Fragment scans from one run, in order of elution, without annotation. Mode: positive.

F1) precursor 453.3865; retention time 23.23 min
msms = [(351.3470,5),(381.4531,10),(407.4195,12),(417.4888,20),(425.4356,8),(435.4832,100)]

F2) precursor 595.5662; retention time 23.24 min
msms = [(264.9962,5),(283.1994,18),(415.3210,100),(509.4793,5),(577.4836,18)]

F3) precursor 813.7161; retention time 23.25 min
msms = [(551.4655,8),(649.5761,10),(693.6961,31),(695.7293,11),(709.6516,12),(725.7203,14),(727.4932,8),(730.6854,8),(751.5682,8),(753.5893,100),(755.6642,7),(767.2239,10),(769.5280,38),(770.7048,25),(771.8152,7),(779.1253,15),(779.9653,12),(781.7492,7),(782.4959,9),(783.2377,22),(784.8917,9),(791.3215,26),(792.2934,15),(795.6522,85),(799.0164,22),(799.8271,10),(804.2526,13),(806.7799,13)]

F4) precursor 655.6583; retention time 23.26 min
msms = [(375.1802,4),(393.3681,10),(491.4700,11),(505.4977,39),(506.5820,11),(507.5835,5),(523.5939,29),(524.5630,6),(525.4560,100),(526.5724,23),(565.6752,14),(623.5496,10),(625.6104,23),(626.6733,4),(637.6412,13),(640.5601,51),(641.6942,5)]

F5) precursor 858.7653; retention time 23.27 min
msms = [(475.4808,6),(476.5097,11),(535.6337,7),(536.5502,26),(554.6273,5),(692.4871,9),(709.7924,15),(710.6824,43),(728.2952,4),(751.9812,5),(752.7260,27),(753.8049,5),(754.6544,28),(770.5751,64),(772.7324,6),(773.6788,19),(796.6006,23),(798.5263,52),(814.6413,100),(834.5557,5),(840.6533,36),(844.1973,6),(847.0663,6)]

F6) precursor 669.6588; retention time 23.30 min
msms = [(433.4582,31),(625.5847,100),(669.6669,4)]

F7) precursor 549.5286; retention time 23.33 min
msms = [(207.0787,5),(412.8847,13),(419.4638,7),(475.4315,6),(488.3709,6),(489.4297,100),(490.5263,5),(491.5559,7),(503.3615,5),(519.6275,11),(520.6329,5),(529.8555,11),(531.6603,36)]

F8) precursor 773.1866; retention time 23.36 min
msms = [(492.4116,5),(493.5636,7),(494.4882,7),(536.6270,5),(552.4847,20),(553.5817,17),(554.6072,36),(646.8586,5),(668.4724,45),(669.5889,11),(685.4868,4),(686.6844,22),(687.7197,5),(704.7571,7),(710.6264,7),(711.6306,6),(712.6315,43),(713.7984,9),(727.6627,7),(728.5254,100),(729.6395,27),(750.4386,4),(754.6324,20),(755.7279,9),(761.7675,7)]

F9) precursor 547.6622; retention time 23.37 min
msms = [(295.3477,4),(411.0151,6),(459.3774,4),(487.4591,5),(489.4998,100),(517.8532,6),(529.6071,12),(547.6624,90)]

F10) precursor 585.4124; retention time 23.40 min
msms = [(185.2003,5),(201.1359,4),(230.9628,6),(235.0080,7),(247.2343,20),(291.2189,6),(313.3735,5),(357.4008,4),(359.3560,4),(363.4019,8),(389.3329,6),(399.4068,10),(407.4800,25),(415.3218,8),(417.5101,30),(457.4414,5),(461.5063,5),(467.4149,6),(481.4130,6),(507.3613,8),(525.5670,17),(527.6238,5),(549.7025,12),(553.6556,8),(557.4587,8),(567.5295,100)]

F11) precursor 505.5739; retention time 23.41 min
msms = [(223.2067,7),(227.1576,6),(233.1443,6),(282.1311,10),(297.0804,6),(308.9078,17),(340.2626,8),(345.1345,8),(353.3480,25),(369.0783,8),(375.1643,7),(381.4028,27),(388.9983,6),(392.3151,5),(401.2751,8),(405.4359,6),(419.4696,20),(432.1386,13),(433.4778,12),(445.3476,22),(447.7041,33),(459.8169,12),(461.4987,21),(462.4074,17),(469.2946,6),(475.5790,11),(487.5649,100),(490.4380,26)]

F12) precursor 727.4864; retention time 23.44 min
msms = [(509.5173,11),(605.6161,5),(623.6590,55),(641.5472,27),(667.5751,12),(683.6176,100),(709.5878,10)]

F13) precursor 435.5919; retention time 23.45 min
msms = [(145.0575,6),(161.1512,7),(185.1521,7),(187.0916,8),(195.0211,5),(201.1014,8),(211.1892,5),(249.2335,5),(257.1885,4),(261.2547,5),(263.3091,5),(267.3086,5),(293.1716,5),(297.3530,5),(319.3375,6),(327.2780,5),(333.3007,5),(337.3658,9),(363.4092,15),(364.4222,5),(365.4145,9),(375.4167,11),(377.3256,6),(389.4460,13),(393.7036,14),(399.3291,9),(405.4430,4),(417.4136,100)]

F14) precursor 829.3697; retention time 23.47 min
msms = [(491.2545,11),(507.4506,16),(645.7926,12),(681.6010,20),(692.8500,20),(729.8353,11),(741.4694,39),(760.8894,55),(765.7535,23),(769.8069,49),(771.7209,100),(784.5954,10),(785.6874,50),(793.8486,33),(797.4448,18),(798.8206,28),(800.0516,35),(801.8000,14),(805.7637,16),(810.1517,35),(811.6252,41),(813.0301,14),(814.7816,32),(815.5276,26),(817.5740,62),(820.0860,46),(821.0209,19),(823.1964,28)]

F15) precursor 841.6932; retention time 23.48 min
msms = [(491.5201,29),(551.5950,5),(555.7502,4),(665.5460,5),(669.6411,5),(725.6784,7),(737.7343,17),(745.0649,4),(755.7217,20),(763.6771,4),(767.1472,4),(773.2236,6),(781.7011,13),(785.3026,5),(797.6821,100),(798.6096,6),(811.1616,7),(818.5971,9),(821.8002,6),(823.5192,21),(824.5726,17),(829.9451,15),(831.1060,9)]

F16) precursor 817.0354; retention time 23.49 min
msms = [(417.3024,13),(425.3754,19),(493.4699,12),(507.4082,45),(519.5433,14),(523.3739,95),(534.8364,11),(535.6838,24),(551.3729,35),(552.5773,24),(553.4725,13),(599.5682,11),(637.6007,21),(655.8098,16),(690.6180,17),(729.5306,31),(730.6686,100),(731.8345,17),(747.5063,14),(748.8079,15),(757.8377,27),(759.5042,35),(772.1224,25),(782.6293,23),(798.6842,36),(799.8339,39),(801.9811,26),(804.8268,23)]

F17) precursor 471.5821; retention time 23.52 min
msms = [(165.0035,5),(167.1416,4),(173.0331,6),(183.0816,6),(185.1542,7),(187.1342,9),(191.1022,5),(199.1327,4),(201.2068,7),(217.2336,6),(239.2516,6),(257.2840,5),(297.2911,11),(311.3359,5),(313.3237,90),(315.3838,5),(323.3616,9),(345.1501,4),(347.3555,5),(369.4321,10),(371.4137,6),(383.4023,7),(402.9933,9),(417.4143,13),(453.4578,100)]

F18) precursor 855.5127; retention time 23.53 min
msms = [(491.5198,34),(533.5562,5),(551.6244,100),(707.6583,14),(751.6489,19),(767.7042,11),(769.6287,5),(795.5969,22),(811.7058,34)]

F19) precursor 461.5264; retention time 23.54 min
msms = [(216.8563,9),(293.2735,15),(331.2712,4),(335.1006,9),(343.1111,10),(389.3022,5),(392.9916,19),(401.3430,6),(403.1357,9),(413.4962,7),(416.3864,8),(417.4655,9),(443.4686,100),(444.7557,17)]

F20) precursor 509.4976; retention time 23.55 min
msms = [(323.3473,7),(393.3030,88),(394.3275,11),(439.3816,43),(440.3274,6),(449.4302,5),(479.4590,55),(480.5239,8),(491.4980,32),(492.5439,5),(494.4351,100),(495.3821,10)]

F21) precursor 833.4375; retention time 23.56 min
msms = [(523.4987,9),(619.6489,6),(637.5800,18),(677.6021,13),(689.8225,4),(705.6373,4),(706.6534,4),(707.6695,16),(717.5651,10),(723.7414,4),(729.6047,10),(745.7661,7),(747.6840,35),(757.6132,5),(769.6237,8),(773.8156,6),(775.5956,4),(787.6219,100),(789.6892,6),(797.6249,6),(804.7165,5),(815.6927,34)]

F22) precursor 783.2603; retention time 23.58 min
msms = [(667.5854,14),(707.6134,65),(708.6101,21),(727.6553,15),(728.6946,6),(771.5449,100),(772.5856,45)]

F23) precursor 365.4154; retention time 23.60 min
msms = [(132.9785,5),(144.8830,5),(163.1534,5),(173.1852,21),(185.1519,10),(223.2201,6),(237.1819,19),(239.1425,7),(243.0821,100),(271.1934,5),(277.2954,7),(291.1303,5),(307.1516,14),(319.2403,11),(329.2955,7)]

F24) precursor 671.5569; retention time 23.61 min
msms = [(201.0626,9),(218.9813,6),(247.2809,11),(407.4027,4),(417.4496,13),(435.5061,100),(453.4684,62),(493.5911,18),(595.4285,10),(609.6022,4),(627.5618,89),(653.6805,18)]

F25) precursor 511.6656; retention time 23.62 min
msms = [(394.4497,22),(395.4467,49),(440.3490,13),(441.4767,29),(451.4689,22),(452.5231,23),(453.5510,4),(467.5139,6),(479.3599,4),(480.5010,5),(481.4025,29),(482.4968,5),(493.5294,100),(495.6063,9),(496.5316,85),(497.5096,16)]

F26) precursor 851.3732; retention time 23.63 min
msms = [(522.4355,5),(665.5480,8),(667.5947,63),(689.6417,7),(707.7129,6),(727.6374,7),(749.5607,10),(762.4399,8),(765.3832,100),(771.5067,6),(782.7143,11),(784.8217,5),(791.7438,13),(792.7491,7),(793.6569,33),(804.7023,5),(807.3649,87),(808.4213,7),(816.1002,6),(821.1965,5),(822.7150,17),(823.6001,11),(828.3581,21),(829.2234,4),(832.5951,7),(833.7347,14),(837.1119,28),(840.2392,8)]

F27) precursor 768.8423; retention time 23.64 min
msms = [(491.8336,9),(533.4690,8),(535.6414,7),(551.6229,17),(622.7861,7),(638.9166,14),(642.6631,10),(665.5150,42),(667.7415,7),(668.5887,7),(679.5529,20),(680.4765,9),(681.8271,27),(682.7068,33),(694.5532,10),(699.6633,13),(707.5591,20),(708.7704,43),(709.6966,87),(710.7189,23),(724.4188,19),(725.6589,100),(727.7084,29),(739.8790,12),(743.6020,36),(746.3002,13),(750.7183,13),(751.6721,13)]

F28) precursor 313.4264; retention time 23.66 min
msms = [(107.0026,11),(109.0190,16),(144.9544,21),(179.1990,16),(186.9873,7),(196.8513,92),(198.9884,10),(201.1490,5),(203.1203,6),(226.1483,7),(230.2383,5),(244.7350,6),(254.9013,21),(271.2570,6),(277.3410,7),(285.3573,11),(295.3671,100)]

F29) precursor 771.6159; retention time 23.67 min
msms = [(493.5845,5),(553.6450,4),(607.6996,6),(667.6683,47),(711.5740,36),(727.6796,100),(753.5594,6)]

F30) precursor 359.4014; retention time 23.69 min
msms = [(116.9249,18),(165.2101,7),(168.9394,6),(184.9592,22),(201.1149,14),(209.1079,9),(217.9905,11),(243.2500,38),(249.2140,6),(259.1788,12),(261.1028,8),(268.9543,23),(284.2657,6),(287.3514,33),(289.2176,36),(297.2914,16),(301.1603,100),(303.1665,28),(328.2006,6),(341.3472,61),(344.4126,17)]

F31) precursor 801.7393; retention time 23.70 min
msms = [(437.3932,6),(507.4553,100),(535.5184,49),(731.6047,17)]

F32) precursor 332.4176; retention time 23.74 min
msms = [(116.9310,6),(118.8876,75),(135.9909,5),(212.2251,100),(214.2279,28)]

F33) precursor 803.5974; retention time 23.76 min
msms = [(438.3862,7),(439.3264,8),(507.5262,54),(508.4481,100),(509.5743,91),(535.5593,9),(536.5394,50),(537.5488,33),(677.2252,13),(687.6625,6),(705.7947,8),(733.0161,6),(733.6162,40),(734.3405,7),(743.5766,7),(755.9106,6),(757.6983,6),(759.4680,7),(760.3873,6),(771.9305,6),(773.7541,7),(779.7142,28),(781.3817,7),(785.8257,9),(789.2456,14),(791.3170,7),(792.1341,24),(794.0939,24)]

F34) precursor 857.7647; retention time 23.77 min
msms = [(535.5627,39),(649.6439,5),(709.6024,27),(753.5867,44),(769.6459,36),(771.6885,6),(797.6244,34),(813.6092,100)]

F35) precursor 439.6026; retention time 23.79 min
msms = [(159.0806,4),(187.0057,4),(195.1678,5),(206.8407,8),(253.2945,5),(279.0751,4),(293.1605,4),(297.3610,12),(298.7654,7),(329.3251,5),(331.2642,6),(337.4057,8),(343.9190,4),(355.3568,7),(365.8140,13),(370.8373,66),(379.3710,14),(381.3823,29),(383.7889,4),(393.4314,37),(395.7132,15),(409.3985,7),(410.4840,7),(421.3960,100),(425.3067,4)]

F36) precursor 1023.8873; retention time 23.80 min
msms = [(519.5399,9),(583.5390,7),(681.5923,100),(682.7573,4),(745.6090,48),(861.7822,28),(863.8588,10),(865.7084,31),(879.8312,14),(893.6744,5),(905.7784,5),(921.6317,5),(937.8151,9),(959.7950,5),(965.8169,7),(989.8533,21),(996.2273,4),(1003.7539,7),(1005.0923,8),(1005.8530,15),(1006.7263,5),(1009.5906,7)]

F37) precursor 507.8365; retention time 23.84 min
msms = [(198.8860,7),(243.1726,16),(271.1376,15),(287.3011,11),(311.3144,9),(317.9076,14),(331.3062,14),(353.4285,10),(375.2542,19),(381.3229,47),(392.0172,8),(419.3666,12),(420.4797,12),(421.3723,23),(423.4034,15),(433.7425,16),(435.5174,9),(444.5166,100),(447.4372,16),(449.5509,24),(463.4783,23),(465.5208,24),(471.5566,23),(474.9807,14),(477.5318,37),(479.4921,14),(488.9730,20),(489.5923,47)]

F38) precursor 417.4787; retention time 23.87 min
msms = [(201.0958,8),(204.1969,5),(223.0968,5),(233.0948,11),(235.1359,8),(243.2840,6),(245.0679,14),(247.2709,7),(259.0115,5),(271.2048,6),(289.2930,9),(290.7311,9),(296.7688,10),(298.1840,5),(300.9139,9),(317.6795,12),(319.3128,19),(329.1971,6),(330.2926,7),(341.2513,18),(343.1376,11),(348.7325,23),(357.3101,28),(373.3606,6),(385.3902,31),(387.2353,7),(399.4883,100)]

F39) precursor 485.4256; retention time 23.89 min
msms = [(247.2841,14),(311.1841,8),(312.3247,9),(313.2193,8),(329.3613,8),(353.3782,17),(359.2755,7),(361.2753,6),(367.3926,20),(391.4007,7),(413.4140,7),(416.7450,15),(418.1376,9),(419.4796,19),(425.4680,6),(427.3633,17),(429.4801,10),(439.2163,59),(440.0297,53),(442.7130,51),(444.0287,100),(449.5274,23),(453.4471,24),(454.2169,7),(457.1300,7),(461.8047,27),(467.4290,59),(468.5016,11)]

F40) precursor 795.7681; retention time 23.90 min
msms = [(569.5030,6),(595.5753,100),(596.6260,14),(623.6440,5),(647.5536,6),(669.4468,14),(677.4163,5),(679.1277,7),(689.5310,7),(707.6696,34),(709.7302,18),(727.8615,8),(731.3987,5),(735.5920,13),(737.3213,8),(749.5750,12),(751.5804,73),(761.6359,11),(763.8661,16),(765.5259,12),(766.6690,21),(768.1706,9),(770.1753,14),(775.9553,25),(777.4841,16),(778.4449,9),(780.6404,12),(783.9532,9)]

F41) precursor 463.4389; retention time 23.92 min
msms = [(216.9306,6),(295.2999,62),(297.2207,6),(309.3245,6),(337.3270,12),(377.4378,4),(379.1834,24),(394.8504,18),(400.3629,10),(403.2283,9),(431.5246,6),(435.4715,5),(445.3751,100),(446.4922,16)]

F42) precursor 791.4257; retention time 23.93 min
msms = [(595.6636,8),(655.4457,11),(665.5786,71),(705.5698,100),(722.7928,14),(731.6091,25),(733.7102,7),(747.3140,42),(761.8561,4),(768.2004,5),(769.0340,7),(773.7661,6),(776.0218,4),(780.0235,8)]

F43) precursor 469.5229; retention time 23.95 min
msms = [(227.0712,5),(297.2552,5),(343.3028,11),(361.4230,5),(379.3849,11),(393.4336,4),(397.4048,14),(400.8910,19),(409.4364,5),(411.4559,8),(415.4330,8),(423.6889,6),(433.5240,36),(441.5370,4),(451.4325,100)]

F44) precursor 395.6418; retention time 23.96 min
msms = [(133.9646,15),(177.0216,27),(187.1834,18),(205.2046,15),(207.1940,9),(219.0882,9),(241.1266,17),(245.2338,8),(254.1587,19),(255.2495,10),(258.9718,45),(263.1749,16),(267.0777,36),(269.0035,18),(273.3306,13),(277.1302,11),(279.0944,14),(295.2748,12),(297.1629,12),(307.2816,8),(309.3066,9),(311.2548,13),(312.3499,10),(326.7656,46),(338.3046,26),(359.7522,14),(377.3605,100),(378.4416,9)]

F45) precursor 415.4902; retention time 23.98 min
msms = [(219.0132,5),(243.2009,5),(277.2680,8),(296.9593,4),(297.8599,5),(301.1214,4),(311.3442,7),(317.2208,8),(323.1675,8),(327.0463,5),(339.2312,5),(347.0745,13),(355.4073,15),(357.1886,53),(358.3553,5),(361.3683,6),(367.3642,12),(372.6922,12),(379.4207,43),(383.4111,7),(385.2462,5),(387.6782,5),(397.3271,100),(398.4384,5),(406.4221,14)]

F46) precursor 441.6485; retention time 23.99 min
msms = [(167.1123,5),(243.1434,5),(277.0173,7),(305.3221,5),(310.9445,6),(313.3478,4),(315.2777,27),(325.3754,7),(331.2932,4),(335.3945,12),(341.3411,5),(343.2202,6),(347.4254,5),(353.1899,6),(365.3617,25),(367.4084,14),(368.0753,41),(382.4357,7),(383.4290,17),(391.4479,6),(397.4609,12),(410.3180,6),(411.3749,6),(413.4144,6),(423.4696,100)]

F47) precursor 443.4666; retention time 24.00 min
msms = [(135.0224,13),(159.0764,27),(173.1927,18),(175.0326,24),(187.0504,24),(197.1897,14),(199.2349,14),(201.1993,12),(215.2248,54),(227.2002,11),(229.1867,38),(243.1593,16),(245.1286,14),(247.1721,31),(259.2866,14),(261.3077,18),(267.2869,13),(281.3029,27),(283.3222,27),(299.2175,69),(301.3448,100),(313.3261,16),(317.3148,58),(327.3187,22),(329.3126,17),(341.3709,16),(407.4694,24),(425.4213,93)]

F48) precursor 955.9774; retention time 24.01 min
msms = [(515.4474,8),(519.5010,18),(677.5213,71),(678.6852,8),(681.6562,100),(682.6699,13),(793.8177,17),(794.5939,6),(827.7980,5),(839.8048,6),(898.1266,4),(909.6539,6),(911.6314,13),(912.5728,9),(918.7350,7),(923.6786,8),(925.9461,12),(926.7195,7),(928.8731,9),(930.6070,5),(932.4054,5),(936.3683,13),(938.0828,23),(938.9004,10),(941.2156,7),(941.9759,19),(943.8786,20),(945.9612,11)]

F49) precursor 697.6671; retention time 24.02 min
msms = [(365.3604,6),(501.4308,13),(519.4550,6),(561.4172,21),(562.5804,5),(637.5508,100),(638.5148,22)]

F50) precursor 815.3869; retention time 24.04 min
msms = [(375.3213,12),(463.4385,25),(523.4833,18),(551.6385,32),(567.5801,20),(595.6003,7),(689.6827,26),(699.3020,8),(729.6274,100),(741.3380,8),(743.7012,27),(746.5787,14),(754.7601,7),(755.4637,16),(757.7411,7),(763.3520,8),(769.6550,10),(770.9000,12),(771.6964,20),(776.3927,7),(785.0150,10),(792.0338,8),(793.1267,34),(793.7418,9),(797.7416,14),(800.1542,9),(801.1926,9),(806.3876,25)]

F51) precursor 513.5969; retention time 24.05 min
msms = [(195.0360,5),(347.3480,8),(365.3992,24),(381.4025,9),(383.4634,7),(389.2298,5),(395.2446,23),(397.4534,71),(413.4226,5),(425.4797,11),(434.8727,12),(435.5073,31),(437.6815,5),(439.9553,5),(443.3138,6),(453.4799,68),(455.3919,9),(467.8160,4),(481.5580,8),(483.4493,10),(495.4819,100),(496.5953,9)]

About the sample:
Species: Actaea racemosa
Acquired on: LTQ XL
Material: seed extract
Dataset: Analysis of botanicals and botanical supplements by LC-MS/MS-based molecular networking: approaches for annotating plant metabolites and authentication
